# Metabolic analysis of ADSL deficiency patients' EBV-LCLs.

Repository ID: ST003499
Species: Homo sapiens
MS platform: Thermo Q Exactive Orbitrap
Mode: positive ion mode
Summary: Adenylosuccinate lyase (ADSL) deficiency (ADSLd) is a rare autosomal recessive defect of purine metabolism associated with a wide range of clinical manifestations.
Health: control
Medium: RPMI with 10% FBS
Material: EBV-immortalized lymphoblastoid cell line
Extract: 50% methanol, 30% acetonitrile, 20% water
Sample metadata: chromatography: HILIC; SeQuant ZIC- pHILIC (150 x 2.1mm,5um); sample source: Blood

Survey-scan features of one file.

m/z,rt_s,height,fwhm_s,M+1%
247.129,103,1.5e5,19,-
149.117,103,1.2e5,62,-
235.080,104,4.2e5,42,-
213.094,104,2.9e5,24,-
202.107,105,3.9e5,14,-
315.158,105,3.9e5,20,-
180.044,105,3.3e5,27,-
725.557,105,2.4e5,35,-
203.103,105,2.0e5,14,-
235.913,105,1.9e5,15,-
141.066,105,1.3e5,14,-
392.264,105,1.3e5,14,-
562.343,105,1.1e5,9,-
107.070,105,9.7e4,19,-
193.095,106,2.6e5,17,-
275.104,106,2.6e5,43,-
111.044,106,1.7e5,15,-
212.087,108,4.6e5,24,-
245.095,108,1.2e5,5,-
88.112,108,1.1e5,45,-
305.252,109,3.3e5,300,-
139.050,109,3.0e5,13,-
196.080,109,2.7e5,25,-
198.088,109,2.2e5,10,-
192.102,109,1.4e5,30,-
822.598,109,1.3e5,9,-
161.092,109,1.2e5,11,-
182.081,109,1.1e5,17,-
214.180,109,9.8e4,19,-
212.079,109,9.3e4,11,-
189.123,110,7.8e5,43,-
216.067,110,6.9e5,43,-
214.099,110,3.5e5,30,-
128.071,110,3.4e5,23,-
236.073,110,3.0e5,42,-
97.991,110,2.5e5,20,-
186.076,110,2.4e5,25,-
215.094,110,2.4e5,28,-
164.067,110,2.3e5,28,-
445.165,110,1.9e5,27,-
121.040,110,1.9e5,8,-
328.321,110,1.2e5,22,-
195.138,110,1.1e5,24,-
831.570,110,1.0e5,11,-
421.317,110,9.8e4,13,-
109.065,110,9.8e4,31,-
162.985,110,8.6e4,10,-
482.324,110,8.5e4,5,-
250.051,112,4.9e5,45,-
146.081,112,2.3e5,24,-
146.165,112,2.1e5,19,-
123.040,112,1.9e5,24,-
152.047,112,1.8e5,30,-
420.244,112,1.8e5,23,-
209.154,112,1.4e5,30,-
202.922,112,1.3e5,13,-
466.329,112,9.6e4,16,-
212.066,112,9.5e4,8,-
434.340,113,1.2e5,9,-
280.163,113,1.2e5,14,-
179.107,113,9.2e4,38,-
428.300,114,1.3e5,19,-
422.326,114,1.1e5,14,-
192.138,115,1.3e5,34,-
272.186,115,1.1e5,8,-
386.378,117,1.4e5,14,-
246.116,117,1.2e5,15,-
165.091,117,1.1e5,24,-
311.233,117,9.5e4,15,-
315.174,118,3.4e5,45,-
260.149,118,1.5e5,20,-
316.212,118,1.4e5,21,-
282.279,118,1.2e5,35,-
200.165,118,1.1e5,21,-
125.096,118,1.1e5,25,-
149.096,118,9.6e4,21,-
564.359,118,9.3e4,13,-
325.249,119,1.2e5,16,-
139.112,119,1.0e5,21,-
127.075,119,1.0e5,23,-
95.086,119,9.8e4,14,-
239.128,119,9.3e4,15,-
230.175,119,9.1e4,5,-
149.100,119,8.8e4,9,-
324.202,119,8.5e4,13,-
230.248,120,8.0e4,13,-
121.101,122,1.0e5,11,-
273.091,122,1.0e5,8,-
253.155,123,7.1e5,34,-
332.999,124,1.7e5,161,-
401.248,124,1.1e5,84,-
89.060,124,9.6e4,28,-
182.081,125,9.1e4,20,-
74.096,127,3.8e5,287,-
98.984,127,2.7e5,23,-
185.117,127,1.1e5,33,-
198.149,128,1.1e5,15,-
115.123,128,9.5e4,35,-
254.158,129,1.3e5,29,-
283.175,129,1.2e5,23,-
275.137,130,1.3e5,28,-
150.091,130,9.3e4,35,-
248.150,130,9.0e4,11,-
296.150,130,8.2e4,9,-
219.113,132,5.5e5,24,-
300.290,132,4.2e5,24,-
145.986,132,3.5e5,155,-
208.133,132,3.1e5,21,-
221.170,132,2.7e5,7,-
177.063,132,2.6e5,14,-
152.107,132,2.6e5,19,-
148.112,132,2.0e5,28,-
184.133,132,1.8e5,13,-
202.086,132,1.8e5,25,-
197.117,132,1.4e5,31,-
174.101,132,1.4e5,10,-
172.104,132,1.3e5,15,-
202.144,132,1.1e5,9,-
217.155,132,1.1e5,10,-
197.165,132,1.0e5,14,-
214.107,132,1.0e5,9,-
212.149,132,9.8e4,11,-
227.128,132,9.6e4,6,-
206.081,132,9.4e4,16,-
264.144,132,9.0e4,11,-
120.066,132,8.9e4,17,-
174.149,132,8.8e4,18,-
177.055,132,8.3e4,21,-
570.457,133,8.3e4,22,-
103.955,134,2.1e5,121,-
172.089,134,1.9e5,19,-
133.086,134,9.3e4,29,-
173.093,134,8.0e4,15,-
234.918,135,4.2e5,31,-
72.044,135,2.4e5,20,-
225.135,135,2.1e5,10,-
194.081,135,1.5e5,12,-
271.115,135,1.3e5,11,-
84.044,135,1.3e5,21,-
256.059,135,1.1e5,44,-
162.113,135,9.2e4,7,-
117.066,135,8.7e4,28,-
129.139,135,8.6e4,33,-
340.882,135,7.9e4,11,-
130.086,137,8.3e5,14,-
271.075,137,6.9e5,15,11
170.118,137,5.1e5,10,-
110.060,137,5.0e5,21,-
242.100,137,4.8e5,14,-
152.071,137,4.5e5,10,-
246.170,137,4.4e5,16,-
168.123,137,3.3e5,18,-
108.081,137,2.9e5,54,-
192.069,137,2.7e5,6,-
134.081,137,2.7e5,16,-
247.167,137,2.6e5,9,-
188.128,137,2.6e5,12,-
131.118,137,2.2e5,27,-
124.076,137,2.1e5,21,-
174.055,137,2.1e5,10,-
133.076,137,2.1e5,20,-
173.078,137,1.3e5,19,-
219.098,137,1.2e5,16,-
183.113,137,1.2e5,25,-
74.060,137,1.1e5,29,-
101.107,137,1.1e5,35,-
105.954,137,1.0e5,20,-
90.055,137,9.4e4,30,-
280.164,137,9.2e4,17,-
239.089,137,9.2e4,19,-
196.126,137,9.0e4,20,-
180.066,137,8.6e4,7,-
187.116,137,8.3e4,15,-
227.175,137,8.1e4,6,-
168.946,138,4.0e5,30,-
144.928,138,2.0e5,99,-
205.064,138,9.4e4,6,-
236.149,138,9.3e4,17,-
189.095,138,8.2e4,14,-
219.142,138,8.2e4,14,-
198.087,138,7.9e4,12,-
274.910,139,2.4e5,17,-
296.918,139,1.4e5,24,-
296.052,139,9.5e4,30,-
318.900,142,1.2e5,25,-
180.159,143,1.2e5,38,-
251.000,144,4.1e5,64,-
98.984,144,2.8e5,29,-
235.154,144,1.3e5,49,-
159.076,144,9.8e4,21,-
434.312,144,8.7e4,6,-
251.185,145,5.7e5,265,12
193.144,145,5.1e5,255,-
215.125,145,4.7e5,13,-
273.167,145,3.9e5,11,-
125.107,145,3.3e5,11,-
120.102,145,2.3e5,15,-
229.141,145,1.9e5,9,-
210.170,145,1.5e5,36,-
358.050,145,1.1e5,14,-
191.128,145,1.1e5,76,-
188.958,145,1.0e5,29,-
117.091,145,9.6e4,50,-
174.992,145,8.7e4,10,-
225.148,145,8.5e4,11,-
186.222,145,8.4e4,11,-
496.421,147,1.7e5,67,-
190.957,147,1.1e5,13,-
224.186,147,1.1e5,16,-
350.326,148,2.6e5,125,-
208.108,148,2.6e5,125,-
276.196,148,1.9e5,159,-
405.200,149,6.0e5,28,25
332.185,149,3.3e5,253,-
151.032,149,2.5e5,14,-
354.285,149,2.5e5,41,-
205.108,149,2.4e5,54,-
439.382,149,1.2e5,55,-
360.047,149,9.3e4,15,-
394.353,150,4.5e5,63,-
249.135,150,4.2e5,126,-
123.092,150,3.0e5,10,-
240.171,150,2.8e5,9,-
244.191,150,2.6e5,9,-
193.134,150,2.6e5,19,-
335.158,150,2.2e5,15,-
237.911,150,2.2e5,16,-
364.342,150,2.0e5,39,-
198.185,150,1.5e5,89,-
512.416,150,1.5e5,53,-
780.634,150,1.3e5,46,-
336.311,150,1.2e5,57,-
365.207,150,1.2e5,14,-
540.447,150,1.2e5,29,-
251.175,150,1.1e5,14,-
264.159,150,1.1e5,38,-
330.204,150,1.1e5,9,-
314.161,150,1.0e5,15,-
200.201,150,9.8e4,26,-
209.092,150,9.6e4,21,-
220.182,150,8.3e4,35,-
100.076,152,7.8e5,35,-
102.091,152,6.8e5,13,-
482.325,152,5.6e5,5,-
151.123,152,5.5e5,404,-
313.176,152,5.2e5,15,-
270.181,152,5.0e5,9,-
256.166,152,4.8e5,11,-
524.372,152,4.6e5,5,-
522.356,152,3.2e5,6,-
302.305,152,3.2e5,6,-
272.150,152,3.1e5,18,-
295.166,152,2.8e5,18,-
337.177,152,2.7e5,9,-
466.329,152,2.7e5,4,-
227.175,152,2.6e5,5,-
262.144,152,2.5e5,5,-
226.180,152,2.4e5,9,-
271.166,152,2.3e5,55,-
208.119,152,2.3e5,10,-
191.082,152,2.3e5,10,-
296.150,152,2.2e5,9,-
191.093,152,2.1e5,18,-
254.140,152,1.9e5,15,-
338.161,152,1.8e5,10,-
128.107,152,1.8e5,33,-
223.169,152,1.8e5,24,-
251.139,152,1.7e5,4,-
212.165,152,1.6e5,11,-
248.150,152,1.4e5,14,-
273.134,152,1.4e5,10,-
238.144,152,1.3e5,11,-
168.069,152,1.2e5,19,-
147.055,152,1.2e5,6,-
182.118,152,1.2e5,35,-
232.108,152,1.2e5,7,-
272.185,152,1.2e5,27,-
214.144,152,1.1e5,11,-
266.174,152,1.1e5,10,-
288.253,152,1.1e5,48,-
286.201,152,1.1e5,38,-
237.170,152,1.1e5,44,-
130.123,152,1.0e5,16,-
240.159,152,9.8e4,7,-
370.234,152,9.3e4,33,-
312.193,152,9.1e4,24,-
141.102,152,9.0e4,25,-
158.081,153,9.4e5,6,-
205.064,153,9.4e5,4,-
290.269,153,9.0e5,4,-
144.066,153,8.9e5,6,-
215.139,153,8.2e5,5,-
343.296,153,7.8e5,5,-
146.060,153,7.1e5,5,-
306.181,153,6.8e5,5,-
148.043,153,6.6e5,4,-
228.123,153,6.3e5,5,-
127.087,153,6.2e5,6,-
174.055,153,5.9e5,5,-
142.123,153,5.4e5,6,-
157.097,153,5.3e5,5,-
217.155,153,5.2e5,5,-
192.069,153,4.7e5,4,-
206.140,153,4.5e5,6,-
214.253,153,4.4e5,5,-
270.155,153,4.4e5,4,-
314.181,153,4.3e5,5,-
96.044,153,4.3e5,6,-
184.133,153,4.3e5,5,-
198.113,153,3.7e5,6,-
231.170,153,3.4e5,4,-
138.066,153,3.1e5,148,-
232.118,153,3.0e5,6,-
156.138,153,3.0e5,6,-
120.066,153,3.0e5,4,-
504.265,153,3.0e5,5,-
131.082,153,2.9e5,5,-
186.113,153,2.8e5,8,-
252.159,153,2.8e5,6,-
237.123,153,2.7e5,6,-
200.128,153,2.7e5,5,-
166.086,153,2.7e5,5,-
217.118,153,2.7e5,5,-
198.149,153,2.7e5,5,-
196.097,153,2.4e5,8,-
216.123,153,2.4e5,8,-
185.092,153,2.4e5,14,-
98.071,153,2.3e5,10,-
112.076,153,2.3e5,6,-
153.091,153,2.2e5,9,-
149.071,153,2.2e5,9,-
216.160,153,2.2e5,7,-
180.066,153,2.2e5,5,-
212.128,153,2.1e5,8,-
226.144,153,2.1e5,8,-
199.108,153,2.1e5,16,-
140.107,153,2.1e5,5,-
225.124,153,2.0e5,8,-
148.087,153,2.0e5,101,-
183.113,153,2.0e5,5,-
214.107,153,2.0e5,5,-
342.202,153,1.9e5,7,-
183.102,153,1.8e5,8,-
211.144,153,1.8e5,9,-
107.060,153,1.7e5,9,-
256.154,153,1.5e5,9,-
240.123,153,1.5e5,11,-
169.134,153,1.5e5,10,-
211.108,153,1.5e5,11,-
115.087,153,1.5e5,9,-
224.128,153,1.4e5,10,-
227.139,153,1.4e5,13,-
197.128,153,1.4e5,8,-
201.123,153,1.3e5,5,-
208.097,153,1.3e5,5,-
155.118,153,1.3e5,6,-
245.149,153,1.3e5,11,-
258.134,153,1.3e5,8,-
159.113,153,1.3e5,13,-
264.144,153,1.3e5,10,-
215.103,153,1.2e5,19,-
181.097,153,1.2e5,9,-
288.144,153,1.2e5,10,-
258.170,153,1.1e5,7,-
164.071,153,1.0e5,11,-
210.110,154,9.2e5,5,-
86.060,154,5.9e5,116,-
164.092,154,5.4e5,5,-
209.102,154,5.0e5,5,-
164.082,154,4.8e5,5,-
126.055,154,4.7e5,280,-
203.139,154,4.5e5,24,-
147.076,154,4.0e5,5,-
154.086,154,3.7e5,6,-
142.086,154,3.6e5,8,-
173.092,154,3.6e5,8,-
128.071,154,3.2e5,111,-
138.055,154,2.6e5,14,-
155.082,154,2.5e5,8,-
244.118,154,2.5e5,6,-
259.129,154,2.5e5,5,-
110.071,154,2.1e5,8,-
219.134,154,1.9e5,6,-
182.081,154,1.9e5,9,-
153.066,154,1.8e5,8,-
242.139,154,1.5e5,9,-
101.074,154,1.3e5,19,-
198.124,154,1.3e5,13,-
89.071,154,1.2e5,49,-
151.087,154,1.1e5,20,-
103.087,154,1.1e5,58,-
684.202,154,9.1e4,36,-
112.087,155,3.1e5,34,-
140.082,155,3.1e5,6,-
113.071,155,3.0e5,10,-
124.076,155,2.6e5,11,-
153.102,155,2.0e5,11,-
162.112,155,1.0e5,18,-
222.113,155,9.6e4,18,-
236.113,155,8.8e4,50,-
